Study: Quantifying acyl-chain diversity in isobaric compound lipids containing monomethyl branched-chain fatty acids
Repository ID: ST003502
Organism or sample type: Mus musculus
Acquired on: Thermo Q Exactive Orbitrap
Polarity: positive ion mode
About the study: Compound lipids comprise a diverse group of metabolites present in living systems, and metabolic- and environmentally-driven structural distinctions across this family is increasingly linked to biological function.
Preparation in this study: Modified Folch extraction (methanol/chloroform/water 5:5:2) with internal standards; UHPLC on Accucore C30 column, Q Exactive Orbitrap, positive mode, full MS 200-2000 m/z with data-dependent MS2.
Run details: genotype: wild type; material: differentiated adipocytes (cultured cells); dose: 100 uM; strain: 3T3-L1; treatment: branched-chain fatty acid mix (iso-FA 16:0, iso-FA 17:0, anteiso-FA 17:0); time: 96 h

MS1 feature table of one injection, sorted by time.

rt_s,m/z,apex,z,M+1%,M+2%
1088,436.3296,3.0e5,-,-,-
1090,726.5037,2.1e6,1,42,-
1090,822.7531,6.0e5,1,50,-
1090,820.7372,5.2e5,1,53,-
1090,848.7692,4.7e5,1,61,-
1090,850.7844,4.5e5,1,51,-
1091,561.4873,3.4e5,1,51,-
1091,792.5535,1.4e6,1,50,-
1091,924.2687,4.0e5,1,85,81
1091,739.5125,3.9e5,1,61,-
1091,791.5268,3.5e5,-,-,-
1092,705.5517,3.0e5,1,41,-
1092,742.5367,1.1e6,1,49,13
1093,810.4780,4.4e5,1,52,48
1093,1453.0707,3.6e5,1,96,50
1094,776.5773,6.0e5,1,52,-
1094,1431.0890,4.1e5,1,91,41
1095,1482.0498,1.7e6,1,85,47
1095,768.4924,1.6e6,1,45,20
1095,820.5066,1.1e6,1,61,16
1095,611.5029,7.3e5,1,44,16
1095,731.4720,6.8e5,-,-,-
1096,1117.2832,5.5e5,2,181,-
1097,1460.0675,3.4e6,1,91,50
1097,730.4695,1.5e6,-,-,-
1097,753.0203,1.0e6,-,-,-
1097,730.5913,8.6e5,1,50,-
1097,794.5537,5.7e5,1,49,-
1098,830.5688,6.5e5,1,50,22
1098,1153.7195,5.9e5,1,73,27
1098,1510.0866,4.2e5,1,131,64
1098,1175.7003,3.9e5,1,53,20
1101,802.5344,2.9e6,-,-,-
1101,784.4876,1.2e6,1,48,16
1101,712.4900,6.5e5,1,51,-
1101,806.4699,4.3e5,1,44,-
1103,806.5682,2.2e6,1,49,-
1103,461.3617,6.8e5,-,-,-
1103,724.4906,5.5e5,1,48,-
1103,415.2718,4.1e5,1,13,-
1105,822.7527,5.9e5,1,43,-
1105,608.4642,5.7e5,1,42,11
1105,820.7374,4.8e5,1,60,-
1105,848.7691,4.8e5,1,44,-
1105,850.7838,4.6e5,1,54,27
1105,716.5222,3.0e5,1,44,-
1107,750.5059,1.2e6,1,44,-
1107,531.4070,9.2e5,1,30,6
1107,662.4744,4.1e5,1,37,12
1107,720.4957,4.0e5,1,39,-
1109,677.5586,4.1e5,1,40,15
1111,792.5528,3.5e6,1,49,-
1111,778.5347,2.4e6,1,47,-
1111,814.5345,5.9e5,1,58,16
1111,742.5375,1.4e6,1,49,-
1111,732.4542,8.9e5,1,44,-
1112,1397.9566,3.4e5,1,93,37
1112,789.6100,3.1e5,1,39,-
1113,547.4714,1.0e6,1,40,-
1113,714.5035,8.7e5,1,51,-
1113,1375.9750,5.1e5,1,91,32
1113,481.4723,4.5e5,1,35,-
1113,611.5029,3.2e5,1,52,-
1114,818.5682,1.9e6,1,50,14
1114,445.3667,3.2e5,1,40,-
1114,750.5435,3.1e5,1,54,-
1115,788.5206,3.3e5,1,40,-
1116,760.4880,1.6e6,1,46,-
1117,818.5110,3.7e5,1,52,-
1117,597.4864,3.0e5,1,55,-
1118,703.5740,7.6e5,1,39,13
1118,828.5508,8.1e5,1,54,-
1119,764.5220,9.1e5,1,57,-
1119,1498.0835,6.8e5,1,103,51
1120,575.5027,1.5e6,1,39,9
1120,1222.8486,5.4e5,1,61,24
1121,1194.8171,3.1e6,1,68,31
1121,859.5313,1.1e6,1,39,15
1121,756.4961,8.3e5,1,46,16
1121,876.5581,6.8e5,1,52,18
1121,881.5149,5.8e5,1,60,14
1121,808.5093,5.6e5,1,47,-
1121,1458.0493,5.3e5,1,84,44
1121,738.5417,3.2e5,1,38,-
1122,1436.0679,2.5e6,1,82,37
1122,1524.0994,3.5e5,1,79,65
1124,907.5289,6.0e5,1,60,22
1124,1462.0839,1.6e6,1,92,41
1124,885.5481,1.3e6,1,55,15
1124,790.5343,1.1e6,1,55,18
1124,902.5738,1.1e6,1,41,-
1124,1484.0648,4.4e5,1,73,107
1124,720.4933,3.2e5,-,-,-
1124,445.3666,3.1e5,-,-,-
1125,750.5049,2.1e6,1,50,-
1125,741.5519,7.6e5,1,55,19
1125,1512.0969,5.5e5,1,69,33
1125,820.7351,5.1e5,-,-,-
1125,822.7511,5.0e5,-,-,-
1125,848.7696,4.4e5,-,-,-
1126,715.5741,3.0e6,1,51,11
1126,1488.0988,1.5e6,1,101,37
1126,586.4373,8.6e5,1,41,-
1126,1510.0831,3.5e5,1,96,-
1127,714.5065,3.0e6,1,42,12
1127,687.5577,1.0e6,1,47,-
1127,782.5118,9.6e5,1,42,18
1127,673.5419,7.9e5,1,44,13
1127,714.5420,5.7e5,1,39,-
1127,998.2861,4.9e5,1,90,103
1127,737.5554,4.6e5,1,34,-
1127,830.5495,3.6e5,-,-,-
1127,736.4886,3.4e5,1,59,-
1127,744.6088,3.0e5,-,-,-
1128,549.4869,7.6e5,1,45,-
1128,834.5234,5.5e5,1,50,-
1128,765.5618,4.7e5,-,-,-
1130,817.5533,5.1e5,1,30,-
1130,798.5047,4.2e5,1,53,-
1131,776.5214,2.5e6,1,47,-
1131,746.5108,7.4e5,1,61,19
1131,726.5061,1.1e6,-,-,-
1131,820.5831,7.4e5,1,54,-
1131,850.7851,3.9e5,1,57,-
1132,708.4957,1.2e6,1,47,12
1132,430.2427,3.5e5,-,-,-
1134,760.4868,1.4e6,1,47,13
1134,782.4706,3.5e5,1,53,-
1135,786.5039,6.6e5,1,51,-
1135,729.5225,6.1e5,-,-,-
1135,709.5427,5.1e5,-,-,-
1135,816.5502,9.6e5,-,-,-
1135,686.5557,5.7e5,-,-,-
1135,668.5451,3.4e5,1,41,-
1136,587.5027,4.2e5,1,43,-
1137,734.5110,3.0e5,1,51,-
1138,792.5492,6.2e5,1,45,-
1138,698.4726,4.6e5,1,47,-
1139,685.6233,5.0e5,1,53,-
1140,828.5502,3.3e6,1,53,17
1141,726.5071,2.2e6,1,48,-
1141,691.5740,1.6e6,1,48,10
1141,854.5646,6.0e5,1,57,-
1141,696.4956,5.3e5,1,47,-
1141,1538.1155,5.0e5,1,122,-
1141,339.2887,1.3e6,1,30,6
1141,778.5350,1.2e6,1,47,-
1142,724.4882,1.4e6,1,39,-
1142,561.4870,5.8e5,1,35,-
1142,660.6392,4.3e5,1,44,-
1142,534.5008,3.8e5,-,-,-
1142,570.5463,3.3e5,1,51,-
1142,601.5182,3.2e5,-,-,-
1143,804.5500,1.9e6,1,51,-
1143,625.5181,1.2e6,1,43,-
1143,776.5802,3.8e5,1,33,-
1143,822.5842,3.7e5,1,48,-
1143,774.5030,3.3e5,1,56,-
1143,548.5160,3.1e5,1,46,-
1144,728.5191,3.4e6,1,40,-
1144,1488.0931,5.1e5,1,87,-
1144,523.5999,4.8e5,-,-,-
1144,786.5394,4.5e5,-,-,-
1144,744.4934,3.4e5,1,44,-
1145,522.5963,8.1e5,-,-,-
1145,589.5180,6.5e5,-,-,-
1145,672.4956,5.8e5,1,42,-
1145,1412.0626,4.6e5,1,65,40
1145,884.6057,3.6e5,1,75,-
1146,1409.0994,2.0e6,1,88,49
1146,862.6236,1.4e6,1,53,-
1146,741.5272,1.0e6,1,42,18
1146,721.5840,6.8e5,1,45,-
1146,1485.1411,5.5e5,-,-,-
1147,790.5729,2.6e6,1,57,-
1147,1428.1265,7.6e5,1,92,55
1147,704.5255,7.4e5,-,-,-
1147,1497.1285,5.3e5,1,77,-
1148,1438.0773,1.2e6,1,118,71
1148,590.5214,4.6e5,-,-,-
1148,1496.0993,3.5e5,-,-,-
1148,778.5733,3.0e5,-,-,-
1148,1457.1017,9.6e5,1,100,56
1148,1526.1139,7.0e5,1,73,46
1148,890.5739,5.9e5,1,69,-
1149,613.5178,3.2e6,1,46,7
1149,698.5565,8.5e5,1,37,-
1149,716.5664,8.0e5,-,-,-
1149,873.5465,7.1e5,-,-,-
1149,734.4900,5.2e5,-,-,-
1149,554.4766,4.3e5,-,-,-
1149,1502.1126,3.9e5,-,-,-
1149,1476.1007,3.8e5,1,77,-
1150,1486.0754,1.4e6,1,69,-
1150,1461.1359,1.3e6,1,107,49
1151,702.5407,1.3e6,-,-,-
1151,1512.0933,6.6e5,1,102,-
1151,245.0796,5.5e5,-,-,-
1152,571.5502,5.9e5,-,-,-
1152,311.2572,3.0e5,-,-,-
1153,752.5574,1.2e6,1,32,-
1153,570.5460,9.8e5,-,-,-
1154,738.6452,3.2e6,1,42,15
1154,728.5587,4.7e5,-,-,-
1154,766.5714,1.1e6,1,55,-
1154,1496.0679,9.5e5,1,100,40
1154,623.5028,4.3e5,-,-,-
1154,748.5115,4.3e5,-,-,-
1154,678.5413,4.0e5,-,-,-
1154,1538.1097,3.9e5,1,74,-
1155,734.5132,2.3e6,1,60,-
1155,758.6399,2.3e6,1,39,-
1155,1522.0823,1.1e6,1,89,55
1155,1564.1278,7.7e5,-,-,-
1155,729.5257,5.2e5,-,-,-
1155,385.3457,5.0e5,-,-,-
1156,1566.1459,1.8e6,1,75,37
1156,792.5874,1.3e6,1,54,-
1156,563.5024,7.3e5,1,36,-
1156,1590.1444,6.7e5,1,94,72
1156,1548.0950,5.2e5,1,86,-
1156,1546.0750,3.6e5,-,-,-
1156,589.5183,3.4e5,-,-,-
1156,1572.0949,3.2e5,-,-,-
1157,804.5501,2.2e6,1,49,-
1157,714.5062,1.2e6,1,43,-
1157,786.5029,7.6e5,-,-,-
1157,1073.3074,5.5e5,1,70,57
1157,1578.1437,3.6e5,-,-,-
1158,830.5658,1.5e6,1,51,-
1158,812.5181,5.2e5,1,67,-
1158,796.5253,4.7e5,-,-,-
1158,1072.3055,3.8e5,-,-,-
1158,684.4953,3.1e5,-,-,-
1159,766.5970,8.9e5,1,40,-
1159,760.5273,4.2e5,1,65,-
1159,842.5652,3.2e5,1,67,-
1160,751.5714,8.3e5,1,40,-
1160,762.5032,3.6e5,-,-,-
1160,447.3952,3.3e5,-,-,-
1160,435.3210,3.0e5,-,-,-
1161,413.2654,3.1e6,1,28,4
1161,601.5183,1.8e6,1,51,-
1161,704.5548,1.5e6,1,54,12
1161,429.2396,5.9e5,-,-,-
1161,861.5474,4.2e5,1,48,-
1161,626.4538,3.1e5,-,-,-
1161,518.4925,1.7e6,1,33,-
1161,536.5033,1.0e6,1,38,-
1161,770.5095,6.8e5,1,51,-
1161,664.4898,3.4e5,1,31,-
1162,744.4935,1.3e6,1,48,-
1162,754.5732,9.7e5,1,53,-
1162,1452.0985,7.0e5,1,87,39
1162,1440.0999,3.5e5,-,-,-
1163,1478.1157,1.2e6,1,86,41
1163,778.5731,9.2e5,1,56,-
1163,660.6393,5.3e5,1,48,-
1163,638.6074,4.6e5,1,47,-
1163,774.5027,3.5e5,1,59,-
1163,739.5724,3.0e5,-,-,-
1164,723.5587,2.2e6,1,23,-
1164,806.5660,1.1e6,-,-,-
1164,780.5878,7.8e5,1,62,-
1164,736.5863,3.0e5,-,-,-
1166,520.5084,1.7e6,1,47,-
1166,712.4884,1.6e6,1,41,-
1166,792.6117,9.1e5,1,64,-
1166,538.5187,8.3e5,1,54,-
1166,264.2679,5.9e5,1,21,-
1166,822.7520,5.8e5,-,-,-
1166,1474.0841,5.1e5,1,68,-
1166,1448.0685,4.8e5,1,87,35
1166,1499.0872,3.6e5,1,88,-
1166,848.7696,3.1e5,-,-,-
1167,704.5828,6.0e5,-,-,-
1167,777.6099,3.5e5,-,-,-
1167,549.4871,2.2e6,1,38,-
1167,1504.1310,2.2e6,1,93,40
1167,816.5887,2.1e6,1,59,-
1167,1436.0677,1.8e6,1,66,26
1167,1406.0194,1.1e6,1,66,34
1167,1430.0212,7.6e5,1,101,-
1167,1380.0037,6.0e5,1,78,42
1167,1566.1449,5.8e5,1,64,-
1167,846.6006,5.2e5,1,54,-
1167,818.6252,4.9e5,1,57,-
1167,791.6259,3.1e5,-,-,-
1168,1486.0829,1.6e6,1,75,41
1168,1462.0838,1.4e6,1,71,-
1168,1456.0337,8.9e5,1,108,87
1168,747.5009,8.3e5,-,-,-
1168,773.5766,8.0e5,-,-,-
1168,817.6427,4.5e5,-,-,-
1168,824.5778,4.1e5,-,-,-
1168,1480.0316,4.1e5,-,-,-
1168,1478.0205,3.1e5,-,-,-
1169,660.4949,1.6e6,1,48,11
1169,1542.1455,1.4e6,-,-,-
1169,738.5044,1.3e6,1,49,-
1169,599.5023,1.2e6,1,40,-
1169,727.5715,6.0e5,1,46,-
1169,1482.0499,5.9e5,1,92,70
1169,837.6066,3.8e5,-,-,-
1169,1536.0964,3.6e5,1,54,-
1170,575.5028,1.7e6,1,54,-
1170,842.6239,1.5e6,1,42,13
1170,762.5036,9.3e5,1,56,-
1170,868.6380,7.4e5,1,67,-
1170,1506.0534,5.4e5,1,67,77
1170,717.5555,5.3e5,-,-,-
1170,1451.1516,4.6e5,1,81,-
1171,1512.0968,1.0e6,1,82,-
1171,625.5173,6.7e5,1,49,-
1171,668.6173,3.9e5,1,46,-
1171,1460.0630,3.5e5,1,127,-
1171,1534.0776,3.4e5,-,-,-
1172,788.5185,8.6e5,1,52,-
1172,1524.0997,3.1e5,-,-,-
1173,792.5526,3.2e6,1,50,-
1173,603.5338,1.7e6,1,41,-
1173,1440.0991,1.3e6,1,84,60
1173,818.5649,6.9e5,1,54,-
1173,836.5420,5.6e5,1,66,-
1173,758.5107,4.0e5,-,-,-
1173,721.6223,3.3e5,-,-,-
1173,540.5343,2.4e6,1,42,-
1173,834.5999,1.9e6,-,-,-
1173,686.5115,7.2e5,1,48,-
1174,690.5421,2.6e6,1,42,-
1174,830.5667,8.3e5,1,38,-
1174,1528.1294,4.8e5,1,76,-
1174,1525.1021,3.9e5,-,-,-
1174,1538.1113,3.0e5,-,-,-
1175,887.5628,2.4e6,1,52,20
1175,1554.1451,1.6e6,1,89,75
1175,904.5896,1.5e6,1,62,-
1175,752.6048,4.3e5,-,-,-
1176,909.5464,6.4e5,-,-,-
1176,739.5729,5.6e5,-,-,-
1176,611.6262,5.3e5,-,-,-
1176,1580.1595,4.3e5,1,95,-
1177,568.4933,5.7e5,1,42,-
1177,1465.1499,4.2e5,-,-,-
1178,509.5034,3.2e6,1,39,7
1178,1530.1454,1.2e6,1,121,50
1178,1515.1235,6.9e5,-,-,-
1178,678.5062,3.9e5,-,-,-
1179,794.5645,2.4e6,1,63,-
1179,1462.1215,1.3e6,1,83,-
1179,610.6230,1.2e6,-,-,-
1179,1480.1306,9.3e5,1,87,-
1179,596.6086,8.2e5,1,49,-
1179,784.5241,7.1e5,1,40,-
1179,746.5142,2.1e6,1,49,-
1179,1512.1369,1.4e6,1,109,64
1179,1538.1518,7.5e5,1,117,82
1179,744.5448,6.0e5,-,-,-
1179,1488.1291,5.9e5,1,86,-
1179,1483.0926,3.3e5,-,-,-
1180,1543.1524,1.2e6,1,119,88
1180,836.5993,1.1e6,-,-,-
1180,788.5560,5.7e5,-,-,-
1180,1568.1622,4.7e5,1,89,69
1181,513.5363,3.4e6,1,36,7
1181,531.5469,2.1e6,1,38,-
1182,610.1833,7.9e5,-,-,-
1182,1495.0825,7.0e5,1,58,-
1182,800.5770,6.6e5,1,56,-
1182,804.5891,6.2e5,1,71,-
1182,1521.0979,4.7e5,-,-,-
1183,823.6030,2.5e6,-,-,-
1183,692.5579,2.5e6,1,40,14
1183,728.5220,1.9e6,1,42,-
1183,770.5085,1.4e6,1,51,-
1183,818.5656,8.0e5,1,43,-
1183,611.1836,5.1e5,-,-,-
1183,1450.0838,3.1e5,1,141,-
1184,506.4924,1.6e6,1,32,9
1184,780.6095,1.5e6,1,58,12
1184,818.6048,1.3e6,1,51,-
1184,524.5030,9.7e5,1,41,-
1184,796.5234,5.8e5,-,-,-
1184,826.5939,5.3e5,-,-,-
1184,814.5739,3.6e5,1,60,-
1184,612.1816,3.5e5,1,57,-
1184,800.5177,3.2e5,1,58,-
1185,1147.3265,5.4e5,1,105,56
1185,1146.3252,4.1e5,-,-,-
1185,413.2655,2.8e6,1,29,-
1185,492.4039,2.5e6,-,-,-
1185,450.3570,2.4e6,1,32,-
1185,429.2398,5.0e5,1,37,-
1185,435.3212,4.8e5,-,-,-
1186,702.5872,1.8e6,-,-,-
1186,536.5033,1.8e6,1,42,-
1186,479.3918,1.3e6,1,18,-
1186,776.5186,1.3e6,1,41,-
1186,540.5348,5.5e5,-,-,-
1186,1458.0531,3.8e5,1,69,-
